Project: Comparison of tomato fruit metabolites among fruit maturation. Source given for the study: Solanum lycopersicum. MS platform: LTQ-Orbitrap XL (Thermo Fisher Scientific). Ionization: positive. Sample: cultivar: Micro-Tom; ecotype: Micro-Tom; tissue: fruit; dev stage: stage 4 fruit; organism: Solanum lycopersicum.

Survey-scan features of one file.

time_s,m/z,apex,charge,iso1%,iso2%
817,321.192,2.3e5,1,11,-
817,595.166,4.5e4,-,-,-
817,476.285,3.9e4,-,-,-
819,180.087,2.3e5,-,-,-
819,204.087,1.7e5,-,-,-
819,230.102,1.4e5,1,11,-
819,628.245,7.8e4,1,24,-
819,434.202,7.7e4,1,28,-
819,254.102,7.7e4,-,-,-
819,364.197,5.7e4,-,-,-
819,512.270,5.5e4,-,-,-
819,166.086,4.8e4,-,-,-
819,198.777,3.6e4,-,-,-
821,163.060,2.8e5,-,-,-
821,325.113,6.9e4,-,-,-
821,223.118,4.7e4,-,-,-
821,128.042,4.2e4,-,-,-
823,448.181,2.5e5,1,21,-
823,582.276,1.2e5,1,28,-
823,352.160,5.2e4,-,-,-
823,465.281,4.3e4,-,-,-
824,258.170,3.0e5,1,13,-
824,240.159,1.8e5,1,16,-
824,630.203,8.5e4,1,28,-
824,706.313,5.1e4,-,-,-
826,444.244,5.6e4,-,-,-
830,232.191,2.0e5,1,12,-
830,490.192,1.7e5,1,18,-
830,419.191,1.2e5,1,23,-
830,902.350,1.1e5,1,38,-
830,153.127,9.6e4,-,-,-
830,459.216,6.1e4,-,-,-
830,406.134,5.1e4,-,-,-
830,150.020,3.8e4,-,-,-
830,235.176,3.5e4,-,-,-
832,437.202,1.3e5,1,22,-
832,273.076,8.5e4,-,-,-
832,238.071,7.1e4,-,-,-
832,384.223,7.1e4,-,-,-
832,325.113,7.1e4,-,-,-
832,435.128,6.5e4,1,22,-
832,212.092,5.4e4,-,-,-
832,130.526,4.6e4,-,-,-
832,454.228,4.5e4,-,-,-
832,627.156,3.7e4,-,-,-
832,236.092,3.4e4,-,-,-
834,614.208,2.9e5,1,30,-
834,476.191,7.0e4,1,27,-
835,517.600,7.0e4,3,87,-
835,638.244,6.9e4,1,39,-
835,654.297,4.2e4,-,-,-
835,524.234,3.5e4,-,-,-
837,195.088,2.7e5,-,-,-
837,546.254,5.1e4,-,-,-
837,858.266,3.6e4,1,59,-
839,1020.319,2.9e5,1,49,17
839,841.240,1.1e5,1,41,-
839,1003.293,1.1e5,1,50,-
839,679.187,6.3e4,1,45,-
839,272.270,5.2e4,-,-,-
839,775.896,4.6e4,2,62,-
839,207.065,4.4e4,-,-,-
841,122.096,1.6e5,-,-,-
841,171.102,1.1e5,-,-,-
841,141.091,8.5e4,-,-,-
841,387.129,7.3e4,-,-,-
841,155.107,7.1e4,-,-,-
841,111.080,4.2e4,-,-,-
843,339.107,3.5e4,-,-,-
845,410.202,5.5e4,-,-,-
847,492.186,2.2e5,1,24,-
847,474.176,6.2e4,-,-,-
847,353.166,4.1e4,-,-,-
847,378.212,3.8e4,-,-,-
847,536.197,3.7e4,-,-,-
849,362.217,5.7e4,-,-,-
849,410.090,5.1e4,-,-,-
849,306.191,4.7e4,-,-,-
849,346.222,4.6e4,-,-,-
849,406.243,4.6e4,-,-,-
849,408.259,4.2e4,-,-,-
849,198.778,3.8e4,-,-,-
851,430.134,6.4e4,1,21,-
851,351.203,4.6e4,-,-,-
853,285.158,3.5e4,-,-,-
857,333.191,1.1e5,-,-,-
857,153.127,8.6e4,-,-,-
857,700.281,7.3e4,1,38,-
857,418.243,6.5e4,1,15,-
857,350.217,6.4e4,-,-,-
857,315.180,5.1e4,-,-,-
857,540.229,4.8e4,-,-,-
857,231.050,4.4e4,-,-,-
857,288.180,3.8e4,-,-,-
857,436.342,3.7e4,-,-,-
859,135.117,1.1e5,-,-,-
859,615.241,7.8e4,-,-,-
859,597.181,7.1e4,-,-,-
859,473.202,6.9e4,-,-,-
859,249.060,5.4e4,-,-,-
